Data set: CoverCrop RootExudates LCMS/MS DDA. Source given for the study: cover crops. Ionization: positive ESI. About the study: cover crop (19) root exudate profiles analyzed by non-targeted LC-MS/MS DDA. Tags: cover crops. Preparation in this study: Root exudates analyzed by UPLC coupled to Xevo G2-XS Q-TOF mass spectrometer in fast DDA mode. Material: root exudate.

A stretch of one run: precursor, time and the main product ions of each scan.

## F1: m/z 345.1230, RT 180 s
Product m/z;rel_int
114.097;456
123.120;567
150.090;467
166.090;511
179.138;1000
181.031;511
229.088;533
246.107;500
263.109;489
327.114;645

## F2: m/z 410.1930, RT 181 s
Product m/z;rel_int
116.069;738
120.082;932
159.091;557
181.064;920
203.060;1000
209.075;784
239.151;545
293.157;580
392.218;695
410.197;900

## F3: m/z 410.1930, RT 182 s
Product m/z;rel_int
110.058;534
124.090;511
147.042;604
203.053;661
208.141;487
225.011;604
249.110;499
281.153;615
351.223;1000
392.211;674

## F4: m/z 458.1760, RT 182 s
Product m/z;rel_int
112.038;163
190.136;70
194.120;1000
195.114;96
200.126;55
312.388;51
328.182;62
359.104;75
387.132;58
442.174;60

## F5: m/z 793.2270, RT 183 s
Product m/z;rel_int
130.096;67
309.078;122
319.196;55
440.237;92
589.127;82
595.255;57
633.222;75
762.903;67
776.248;84
793.227;1000

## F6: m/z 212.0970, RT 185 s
Product m/z;rel_int
83.086;43
84.046;166
85.029;411
95.016;57
102.057;193
112.040;43
130.050;1000

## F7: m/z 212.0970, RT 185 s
Product m/z;rel_int
83.088;44
84.044;199
85.029;396
102.055;188
130.051;1000

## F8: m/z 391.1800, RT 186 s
Product m/z;rel_int
130.050;611
130.058;158
168.139;251
176.075;84
194.080;186
208.062;817
212.130;1000
238.071;287
256.081;82
307.168;171

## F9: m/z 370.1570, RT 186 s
Product m/z;rel_int
114.091;85
126.056;267
208.134;1000
209.139;117

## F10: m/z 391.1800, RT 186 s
Product m/z;rel_int
100.112;85
130.051;439
168.140;301
194.081;101
208.062;628
212.129;1000
213.138;101
238.070;201
256.078;80
307.167;195

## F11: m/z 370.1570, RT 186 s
Product m/z;rel_int
114.092;187
126.055;312
208.134;1000
209.137;90
210.147;68
227.179;93

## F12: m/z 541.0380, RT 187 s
Product m/z;rel_int
86.104;150
262.994;221
286.996;103
335.015;210
346.069;105
377.030;232
451.061;414
497.066;1000
500.083;142
505.178;105

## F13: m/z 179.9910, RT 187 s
Product m/z;rel_int
117.060;58
126.034;126
126.041;43
127.041;276
140.051;45
162.011;1000
163.010;57
163.017;69

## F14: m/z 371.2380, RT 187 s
Product m/z;rel_int
96.078;131
114.092;1000
114.097;319
206.122;146
210.151;108
224.129;99
227.174;442
227.183;165
241.158;110
291.106;154

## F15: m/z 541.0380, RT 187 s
Product m/z;rel_int
243.107;135
296.119;138
377.022;524
380.023;138
425.041;330
497.060;1000
497.084;751
497.261;240
499.069;204
513.291;278

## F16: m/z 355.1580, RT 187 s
Product m/z;rel_int
86.062;190
97.033;212
130.046;257
130.058;1000
164.066;161
168.137;161
194.091;193
208.059;284
212.130;443
325.131;161

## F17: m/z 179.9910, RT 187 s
Product m/z;rel_int
75.026;60
94.033;53
98.964;131
126.035;165
127.039;181
127.047;61
134.011;55
135.094;119
162.011;1000
163.011;164

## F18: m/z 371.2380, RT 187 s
Product m/z;rel_int
100.078;83
114.091;1000
128.071;128
131.122;80
150.056;67
224.128;116
227.176;250
227.189;71
241.155;69
325.169;79

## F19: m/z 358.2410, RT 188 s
Product m/z;rel_int
86.096;146
89.076;155
100.114;411
114.090;1000
114.096;401
209.164;490
209.171;177
210.152;231
227.172;203
228.170;356

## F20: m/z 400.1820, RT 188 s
Product m/z;rel_int
104.106;104
125.000;85
184.072;1000
187.047;93
217.145;134
240.188;85
246.124;168
279.142;136
337.161;79
355.102;122

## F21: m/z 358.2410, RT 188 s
Product m/z;rel_int
100.113;219
100.119;112
114.091;1000
183.113;92
209.167;150
213.207;93
217.152;93
227.178;148
228.160;207
297.120;98

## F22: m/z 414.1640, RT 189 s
Product m/z;rel_int
86.098;53
104.108;361
125.001;102
181.037;44
184.068;533
184.076;1000
231.125;41
271.090;49

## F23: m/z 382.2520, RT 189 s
Product m/z;rel_int
83.083;97
83.091;95
96.052;97
100.114;1000
112.115;114
143.039;108
213.131;102
215.069;100
231.127;89
248.132;159

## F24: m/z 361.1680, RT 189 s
Product m/z;rel_int
81.032;122
112.111;280
130.047;497
130.057;318
164.073;452
168.141;429
208.062;1000
212.127;913
212.136;373
214.107;314

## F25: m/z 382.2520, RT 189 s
Product m/z;rel_int
100.112;1000
100.119;229
112.090;201
156.073;101
161.096;114
213.120;130
293.148;111
300.139;182
365.189;147
366.085;128

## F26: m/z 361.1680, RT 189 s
Product m/z;rel_int
86.064;265
130.049;821
162.058;229
164.070;365
168.134;285
171.088;249
180.070;348
208.062;597
208.071;350
212.127;1000

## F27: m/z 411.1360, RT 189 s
Product m/z;rel_int
114.027;69
156.084;80
188.083;99
192.051;67
203.054;1000
204.055;73
208.050;88
217.176;103
231.097;73
315.060;71

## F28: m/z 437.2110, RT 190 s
Product m/z;rel_int
216.132;135
280.157;188
280.168;532
281.154;360
292.163;458
292.177;326
292.300;164
293.162;224
312.108;173
437.214;1000

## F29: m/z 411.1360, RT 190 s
Product m/z;rel_int
203.045;549
203.054;1000
203.066;266
204.061;199
231.088;139
231.112;236
236.059;157
276.047;157
318.120;157
394.138;146

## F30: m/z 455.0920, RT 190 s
Product m/z;rel_int
149.024;92
185.040;67
185.054;68
267.085;116
329.086;1000
353.086;80
393.118;302
394.120;58
395.098;288
396.096;58
